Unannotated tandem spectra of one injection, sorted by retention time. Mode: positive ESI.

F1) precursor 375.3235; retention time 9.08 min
33-100%: 108.0544 111.1171 125.0212 195.0556 221.1180 229.1660 235.1309 303.1734 305.1763 307.1405 312.3035 320.1949 329.1259 357.2003

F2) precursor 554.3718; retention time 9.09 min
33-100%: 123.0430 137.1314 158.9727 166.0877 251.1172 253.1021 273.1706 289.2159 492.5540 493.5523 551.5940 551.6276 551.8093 552.3347

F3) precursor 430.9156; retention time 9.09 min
33-100%: 93.9300 158.9636 165.0883 175.1149 226.9521 325.2665 331.2525 364.2616 375.1335 429.2133 429.2494 429.3236 429.3788 429.4059

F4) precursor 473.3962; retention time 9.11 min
33-100%: 221.1178 305.1266 361.1919 471.3981 473.3945 | 8-33%: 175.1122 253.0654 278.1503 362.2033 365.1927 417.2371 417.2487 417.2978 471.3221

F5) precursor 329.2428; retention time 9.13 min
33-100%: 97.1045 119.0871 137.1292 152.0584 159.0341 184.8875 187.0779 191.1726 210.9878 228.2302 230.1949 271.1221 285.2359 327.1843

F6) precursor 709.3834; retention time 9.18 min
33-100%: 226.9434 244.9211 292.0835 306.1198 413.2647 414.2601 439.5076 445.3893 509.2932 512.8478 533.4508 573.4502 706.2115 706.4601

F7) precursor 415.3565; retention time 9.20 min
33-100%: 109.1020 113.0896 115.0751 119.0871 175.1546 189.0103 195.1476 203.1067 231.0684 270.1496 277.1625 294.1859 301.1413 415.3546

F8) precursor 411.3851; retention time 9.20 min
33-100%: 109.0998 147.0011 237.1081 | 8-33%: 69.9355 123.0397 135.1136 140.9616 185.1040 235.1403 251.1398 279.2373 281.0695 297.1291 351.1775

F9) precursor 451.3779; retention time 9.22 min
33-100%: 109.1018 114.0919 119.0828 127.0726 157.0066 219.1397 267.1061 384.1970 390.2638 401.3308 449.2253 449.2805 449.3468 451.3768

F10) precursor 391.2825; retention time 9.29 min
33-100%: 149.0224 389.2511 | 8-33%: 113.0580 148.8605 150.0248 161.1311 162.0900 178.8168 252.2707 258.7736 279.1546 297.1087 331.1851 389.1721

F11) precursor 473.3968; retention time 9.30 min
33-100%: 361.1925 471.3268 473.3976 | 8-33%: 111.1258 116.0517 172.1153 207.1005 339.1974 347.1354 360.3237 361.3302 415.3502 429.3399 471.3817

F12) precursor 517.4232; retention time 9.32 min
33-100%: 514.5426 515.3632 515.4415 517.4307 | 8-33%: 169.0479 237.1043 286.3198 288.1076 361.1975 377.2695 431.2660 458.4081 499.3647 515.5305

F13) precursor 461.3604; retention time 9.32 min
33-100%: 61.9505 119.0873 361.1620 371.2303 371.2934 376.2798 403.2549 459.2509 459.3075 459.3439 459.3689 459.4046 461.3556 | 8-33%: 287.1557

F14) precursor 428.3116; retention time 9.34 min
33-100%: 109.0991 123.0419 136.1776 138.0630 185.1202 226.9505 267.2328 291.2369 299.2083 309.0377 336.3217 371.1584 413.2561 426.2474

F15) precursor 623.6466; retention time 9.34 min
33-100%: 286.3095 287.3140 338.3406 621.4042 | 8-33%: 100.0747 114.0929 170.1524 216.9209 285.2906 303.3089 321.3115 322.3228 339.3417 | 0-8%: 581.0530

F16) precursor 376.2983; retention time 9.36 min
33-100%: 93.8799 109.0976 119.0892 123.0799 148.0914 171.0356 175.0412 179.1093 190.1392 193.0788 213.1324 217.1523 317.1786 319.3494

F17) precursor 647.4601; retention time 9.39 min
33-100%: 312.3248 645.4856 645.4965 645.5347 647.4570 | 8-33%: 185.0905 195.0978 226.9495 248.2119 253.1372 309.1802 438.5089 587.4130 645.3807

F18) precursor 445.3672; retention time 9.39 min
33-100%: 445.3687 | 8-33%: 107.9676 113.0917 219.1367 287.1382 291.2336 313.1239 317.2085 355.2773 375.2432 388.3238 407.3380 426.3380 443.3560

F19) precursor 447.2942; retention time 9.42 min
33-100%: 445.2781 445.3647 447.2920 | 8-33%: 111.0840 120.9251 125.0963 135.1166 235.1279 381.3273 387.3244 389.2956 423.7735 429.2939 444.1297

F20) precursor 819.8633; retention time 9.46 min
33-100%: 480.5138 482.5278 483.5382 | 8-33%: 157.0965 221.1146 243.9441 284.3124 323.6967 438.5034 463.3298 481.5191 483.3799 507.2807 536.5759

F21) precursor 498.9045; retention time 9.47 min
33-100%: 158.9640 226.9512 496.8423 497.2368 | 8-33%: 109.0333 157.1090 193.0791 208.1384 291.2237 318.1417 438.5020 457.1386 462.2337 496.2964

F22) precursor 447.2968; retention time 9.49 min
33-100%: 445.3213 447.2905 | 8-33%: 113.0594 133.0967 219.1394 242.9374 282.1145 296.1825 315.1412 349.1918 391.2113 445.2304 445.2928 445.3600

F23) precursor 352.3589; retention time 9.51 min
33-100%: 100.0742 105.0386 107.0450 123.0418 123.1080 147.1133 148.0791 150.1694 191.1834 239.0259 285.1212 291.1280 310.3508 352.3584

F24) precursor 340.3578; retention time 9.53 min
33-100%: 340.3590 | 8-33%: 109.1025 125.1017 211.1357 | 0-8%: 49.9355 88.0749 121.1038 128.1093 128.9600 130.1607 183.1033 185.1207 188.0651 274.0406

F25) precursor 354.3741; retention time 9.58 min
33-100%: 284.2949 354.3718 | 8-33%: 113.0576 123.0421 123.1123 138.0698 158.1472 180.9276 216.9204 236.2337 256.2686 264.9143 295.2137 339.1668

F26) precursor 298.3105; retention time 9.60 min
33-100%: 109.0998 146.0785 171.1165 181.0807 276.2820 289.2570 298.3100 | 8-33%: 111.0439 111.0585 113.1151 228.2374 239.1218

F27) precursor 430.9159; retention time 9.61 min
33-100%: 123.0818 158.9622 429.3036 | 8-33%: 90.9755 110.0687 161.0930 195.0977 226.9582 243.1272 280.9664 295.1086 375.2460 387.3168 414.2728

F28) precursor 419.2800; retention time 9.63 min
33-100%: 419.2749 | 8-33%: 97.0791 109.0978 153.0911 181.0968 215.0811 215.1249 293.1255 331.3184 371.2304 384.8648 401.3091 417.2995 417.3655

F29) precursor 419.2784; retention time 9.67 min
33-100%: 123.0817 417.2567 419.2768 | 8-33%: 149.0206 237.1162 293.1356 295.1837 345.1835 350.2979 359.1822 371.2333 387.3676 416.2763 417.3907

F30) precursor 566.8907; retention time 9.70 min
33-100%: 158.9639 226.9528 520.5808 565.3592 | 8-33%: 191.1783 221.1125 227.9505 260.1745 282.3115 449.2957 521.5804 522.5800 563.3881 564.3785

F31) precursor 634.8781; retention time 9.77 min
33-100%: 226.9526 | 8-33%: 158.9611 193.1925 222.2148 227.9689 228.9617 243.9456 271.1518 357.3063 433.0012 503.2612 631.4005 631.4787 631.5206

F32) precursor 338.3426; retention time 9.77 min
33-100%: 123.1215 338.3423 | 8-33%: 98.1035 105.0714 119.0850 121.1003 135.0004 137.1317 149.1325 164.0851 256.2598 279.1511 279.2808 299.3188

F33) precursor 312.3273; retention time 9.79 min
33-100%: 312.3266 | 8-33%: 75.0939 122.0925 125.0238 144.0768 149.1375 167.0818 173.9820 180.1714 181.1237 183.0736 204.0982 207.0317 238.1566

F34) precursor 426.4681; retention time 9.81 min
33-100%: 226.2512 426.4682 | 8-33%: 123.0422 183.0656 185.1099 198.2207 230.2488 254.2816 258.2769 311.1098 361.2415 408.4512 409.4554 424.4652

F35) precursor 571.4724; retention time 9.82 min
33-100%: 569.4478 571.4696 | 8-33%: 149.0233 153.0519 171.9535 216.9184 263.1303 282.2995 319.1867 367.1784 509.4199 525.4465 568.4050 569.3152

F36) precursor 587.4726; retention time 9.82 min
33-100%: 585.4855 | 8-33%: 122.0288 179.0752 247.1618 333.2743 502.3737 527.4374 529.4636 569.4889 583.8856 584.3250 584.4655 585.3143 585.5614

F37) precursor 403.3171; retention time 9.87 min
33-100%: 124.0532 137.0549 185.1234 221.0476 263.1981 275.0798 331.2118 345.2122 348.1784 387.2194 401.2224 401.2623 401.2943 403.3226

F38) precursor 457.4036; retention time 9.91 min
33-100%: 163.0748 179.0565 191.0437 266.2843 275.1224 283.2634 321.1455 322.6775 389.3294 391.1997 397.2405 454.2416 455.2681 457.4085

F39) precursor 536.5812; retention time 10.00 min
33-100%: 492.5479 536.5763 | 8-33%: 254.2857 282.3162 493.5555 520.5659 533.4803 534.3379 | 0-8%: 270.3046 494.5449 521.6000 533.3071 533.3707 534.3707

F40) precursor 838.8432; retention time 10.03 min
33-100%: 362.9205 430.9083 494.5612 495.5668 | 8-33%: 185.1224 226.9499 271.0917 319.2384 465.2494 480.5346 496.5750 498.9009 566.8613 692.7651

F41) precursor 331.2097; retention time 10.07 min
33-100%: 331.2084 | 8-33%: 91.0516 120.0864 128.0598 155.0850 191.0712 207.1034 231.1446 240.2746 271.0866 285.1222 317.1985 324.8549 | 0-8%: 215.1281

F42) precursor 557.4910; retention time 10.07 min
33-100%: 555.4796 557.4906 | 8-33%: 135.0445 158.9597 226.9468 297.1400 324.2238 375.2928 468.2403 500.4391 554.3686 554.4766 554.8698 555.3510

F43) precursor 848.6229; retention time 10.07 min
33-100%: 494.5666 495.5711 | 8-33%: 175.1286 226.9454 368.3438 368.3847 845.5952 848.6242 | 0-8%: 369.4129 422.2842 457.4500 467.5385 480.5191 538.7375

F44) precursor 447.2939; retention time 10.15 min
33-100%: 447.2917 | 8-33%: 193.0806 445.2729 445.3297 445.3641 | 0-8%: 164.0825 189.1225 195.0975 235.1281 289.0842 291.1182 291.1589 321.2339 401.2989

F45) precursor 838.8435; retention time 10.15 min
33-100%: 226.9496 362.9279 430.9117 494.5651 495.5702 | 8-33%: 158.9604 294.9409 361.2750 431.2714 498.9009 529.4598 533.3495 543.4773 566.8885

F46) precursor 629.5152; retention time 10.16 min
33-100%: 226.9530 627.3498 627.4043 627.5277 629.5212 | 8-33%: 122.0967 153.0540 167.0764 303.8257 334.1936 459.4264 489.4926 568.4660 568.5419

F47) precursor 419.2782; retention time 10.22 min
33-100%: 417.2517 419.2725 | 8-33%: 133.0602 199.0905 218.0892 226.9449 255.1585 279.1610 294.1588 329.2038 331.2856 361.2031 361.2323 417.2921

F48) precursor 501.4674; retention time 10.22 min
33-100%: 158.9649 226.9529 485.4044 498.5817 499.2940 499.3732 499.4408 501.4673 | 8-33%: 117.0963 149.0935 258.1014 369.1904 403.3111 435.2612

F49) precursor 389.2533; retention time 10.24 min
33-100%: 389.2508 | 8-33%: 329.2461 387.2361 | 0-8%: 123.0463 156.0801 230.1132 243.1144 247.1060 255.1168 263.1521 301.1357 317.2153 319.1786 344.4217

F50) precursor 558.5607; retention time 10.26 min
33-100%: 226.9491 558.5598 | 8-33%: 179.0272 216.9201 225.1113 290.2230 291.2241 314.1856 497.4164 499.4548 527.8262 555.4725 556.4052 556.4770

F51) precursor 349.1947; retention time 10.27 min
33-100%: 149.0184 347.2121 349.1901 | 8-33%: 114.1336 201.0954 207.1349 213.1214 224.0912 230.1622 233.1855 261.1581 291.1587 315.2236 347.2566

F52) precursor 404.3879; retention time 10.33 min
33-100%: 123.0379 193.1182 247.1664 249.1300 249.1950 275.2348 280.1568 288.1484 293.1722 301.1610 305.2575 335.1219 387.2902 402.4133

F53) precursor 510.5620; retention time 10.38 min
33-100%: 508.5776 510.5621 | 8-33%: 254.2867 282.3164 284.2949 507.3274 507.5681 508.3323 | 0-8%: 169.1308 258.2840 338.3843 353.1466 377.3121 445.3814

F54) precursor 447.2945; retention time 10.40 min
33-100%: 447.2920 | 8-33%: 445.2845 445.3323 445.3591 | 0-8%: 122.0637 243.9440 267.1290 292.2298 317.2193 379.3090 388.2495 389.2698 404.3831 445.2491

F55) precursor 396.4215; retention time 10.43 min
33-100%: 113.0575 172.1671 181.0801 284.2924 285.2964 393.2068 394.2654 396.4164 | 8-33%: 98.0953 177.0108 259.1729 358.2499 394.2222 394.4535

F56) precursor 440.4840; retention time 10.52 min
33-100%: 226.2483 422.4697 438.4919 440.4834 | 8-33%: 240.0890 240.2668 242.2867 246.1779 254.1357 371.1708 375.2226 403.3469 438.2087 438.7852

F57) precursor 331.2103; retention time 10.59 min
33-100%: 331.2088 | 8-33%: 73.9103 109.0991 119.0851 162.1280 185.0745 189.1337 222.2001 231.1292 277.1529 284.1985 301.1433 308.0278 327.8245

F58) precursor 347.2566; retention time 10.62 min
33-100%: 107.0885 147.0615 193.0818 194.0815 203.1465 217.0822 256.1641 261.1416 266.7940 273.1658 279.1144 291.1183 304.1832 347.2611

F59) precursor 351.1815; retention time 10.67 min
33-100%: 149.0587 158.1075 165.0493 172.0149 179.0686 186.1281 193.0794 205.1503 224.1015 228.0998 245.8676 284.2959 291.1949 349.1812

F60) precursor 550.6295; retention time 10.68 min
33-100%: 550.6284 | 8-33%: 156.1392 226.2656 254.2854 255.2838 282.3175 353.2303 405.1819 460.4134 466.5160 492.5573 547.4703 548.3462 548.5870

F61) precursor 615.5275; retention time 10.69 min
33-100%: 613.3922 613.4321 613.5120 615.5206 | 8-33%: 108.0830 487.4052 501.4517 502.4595 507.2983 513.4551 515.4041 547.4678 612.5533 612.9100

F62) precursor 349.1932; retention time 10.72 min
33-100%: 114.0714 153.0856 181.0908 215.0265 219.1450 223.0931 249.1057 250.1497 291.1106 294.2807 333.1710 347.1366 347.2110 349.1883

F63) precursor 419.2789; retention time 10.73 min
33-100%: 419.2740 | 8-33%: 123.0398 146.9794 153.0614 291.1678 331.3023 354.1940 359.2632 361.2460 375.2883 417.2537 417.2929 417.3446 417.3774

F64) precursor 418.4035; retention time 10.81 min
33-100%: 134.1003 135.0816 140.9692 146.9388 152.0735 193.0823 221.1544 223.7905 235.1227 262.1564 303.1296 355.2333 373.2908 418.4079

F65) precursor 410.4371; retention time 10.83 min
33-100%: 109.0999 124.1219 158.1536 195.1006 345.1765 408.4235 410.4374 | 8-33%: 186.1942 204.1977 221.1156 261.1225 273.1307 281.1086 392.6743

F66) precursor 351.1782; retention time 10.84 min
33-100%: 97.1047 179.0620 348.3899 349.1838 | 8-33%: 121.0566 139.0801 173.1351 181.0835 193.0792 194.0900 221.1215 241.1081 249.1853 277.1463

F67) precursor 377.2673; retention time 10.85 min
33-100%: 107.0704 125.0998 153.0497 153.0916 193.0870 201.1156 223.1006 289.1429 308.1580 311.1701 319.1447 319.1848 330.2552 375.2477

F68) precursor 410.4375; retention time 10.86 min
33-100%: 156.1381 158.1599 170.1603 199.0941 223.0530 224.9685 225.1118 267.0877 275.1671 309.1301 339.1726 393.2160 408.2210 410.4395

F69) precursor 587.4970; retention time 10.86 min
33-100%: 544.5486 585.4803 585.5214 | 8-33%: 158.9652 209.0734 219.1495 247.1620 251.1269 277.1670 529.3878 529.4656 584.3934 584.4949 585.8601

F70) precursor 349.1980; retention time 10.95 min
33-100%: 149.0891 179.1419 180.0755 182.9151 185.0911 235.1319 261.0748 261.1809 290.1555 291.1497 292.1558 305.1324 331.1887 347.2011

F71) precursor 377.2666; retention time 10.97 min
33-100%: 121.0630 137.0570 193.0837 323.1417 331.1877 375.2425 | 8-33%: 123.9710 171.0201 203.1777 263.1645 265.1774 280.1161 319.1896 330.1851

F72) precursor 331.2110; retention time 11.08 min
33-100%: 331.2097 | 8-33%: 107.0904 137.9390 163.1123 193.0842 203.0412 217.0877 229.1118 231.1286 261.8331 268.2650 273.1621 293.9569 329.1981

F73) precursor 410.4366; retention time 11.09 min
33-100%: 158.1518 163.0742 186.1902 279.1514 343.2308 410.4409 | 8-33%: 186.1742 211.0859 224.1023 237.1618 267.1235 352.3156 367.2649 391.2390

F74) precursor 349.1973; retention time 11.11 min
33-100%: 109.0871 121.0613 141.0890 150.1327 164.1357 165.0831 169.9724 207.1370 217.0495 223.0755 280.1222 291.1210 301.0940 347.2082

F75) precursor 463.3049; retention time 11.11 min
33-100%: 461.3610 463.3009 | 8-33%: 123.0417 158.9676 235.1331 277.1371 375.2451 402.2157 403.3155 405.1850 461.2633 461.2854 461.3236 461.4037

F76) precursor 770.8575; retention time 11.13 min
33-100%: 226.9510 | 8-33%: 227.9560 280.7891 294.9337 311.0210 362.9261 430.9147 430.9846 522.5944 523.5986 688.3574 767.6278 767.6498 768.6318

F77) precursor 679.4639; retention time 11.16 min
33-100%: 226.9523 677.4201 679.4599 | 8-33%: 163.0727 206.0618 270.9866 273.0887 362.9315 410.4492 551.3350 605.3716 663.4561 676.3485 677.5706

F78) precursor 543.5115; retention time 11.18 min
33-100%: 541.4962 543.5103 | 8-33%: 115.1095 135.0027 193.0815 273.1090 277.1929 324.3492 478.2245 478.3507 540.3672 540.6025 541.4379 541.5446

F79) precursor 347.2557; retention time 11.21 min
33-100%: 127.0345 127.0749 139.1221 164.9197 171.0356 189.0841 191.0983 207.1431 215.1189 287.0876 292.1174 303.1633 305.1279 331.1151

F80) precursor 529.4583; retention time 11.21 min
33-100%: 84.0451 109.1018 133.0624 158.9613 235.1294 261.1479 283.0952 315.0356 403.3708 429.7516 510.7043 525.8583 526.6106 527.4405

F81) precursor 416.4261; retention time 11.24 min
33-100%: 416.4236 | 8-33%: 94.0380 123.0770 123.1167 235.0970 237.1510 251.1266 293.1347 304.1129 331.2629 357.2073 401.2996 | 0-8%: 127.0319 349.2249

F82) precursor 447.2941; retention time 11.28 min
33-100%: 447.2941 | 8-33%: 277.1404 400.2393 445.2473 445.2834 445.3344 445.3596 | 0-8%: 108.0525 171.1008 241.0421 381.9456 389.2659 431.2781 445.1949

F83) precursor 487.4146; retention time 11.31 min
33-100%: 226.9526 235.1294 263.1173 429.3294 485.2119 485.3806 | 8-33%: 123.0415 177.0424 339.1773 348.1876 387.3190 417.1563 419.2484 485.5049

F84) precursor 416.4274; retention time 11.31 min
33-100%: 416.4247 | 8-33%: 171.0646 191.1802 192.0701 201.0886 215.0247 251.1263 283.8416 349.2692 357.1919 371.2380 372.2508 374.2888 401.3020

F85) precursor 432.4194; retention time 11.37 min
33-100%: 158.9642 | 8-33%: 90.9796 120.0844 161.0329 203.0564 205.1236 226.9473 277.1443 345.2617 371.2481 373.3103 375.2032 375.2972 429.3284

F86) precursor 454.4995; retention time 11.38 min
33-100%: 454.4993 | 8-33%: 181.0839 226.2521 227.2549 254.2861 258.2809 436.4893 437.4920 | 0-8%: 151.1180 212.2381 230.2526 233.0522 410.4496 411.4444

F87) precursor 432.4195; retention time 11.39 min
33-100%: 158.9646 345.2740 | 8-33%: 86.0972 90.9752 147.0972 204.2338 226.9505 266.1628 331.2267 371.2418 372.1819 373.2026 421.9426 432.4179

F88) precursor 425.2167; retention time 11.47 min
33-100%: 103.0431 124.0419 137.1385 138.0701 172.1663 209.0898 217.0792 217.1496 235.1190 243.0556 295.1467 296.3282 386.2517 423.2409

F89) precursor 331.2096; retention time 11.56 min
33-100%: 331.2116 | 8-33%: 123.0819 153.0863 214.1395 219.1018 231.0114 241.2659 260.1523 261.0648 263.1657 274.1757 283.1461 296.1150 329.1980

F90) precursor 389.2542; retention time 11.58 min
33-100%: 389.2535 | 8-33%: 387.2345 | 0-8%: 121.1053 167.0721 180.1213 247.1669 263.1924 272.1272 283.8172 284.1526 291.1536 303.2134 321.1286 328.2151

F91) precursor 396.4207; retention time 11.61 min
33-100%: 396.4234 | 8-33%: 85.0962 123.1154 149.1379 164.0731 164.1368 176.1182 195.0623 205.8228 284.2917 331.1928 336.3636 339.1802 394.3479

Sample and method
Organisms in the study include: Acropora, Porites
Acquired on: maXis
Method: maXis qTOF positive mode
Data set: Southern Line Islands Coral Interactions metabolome
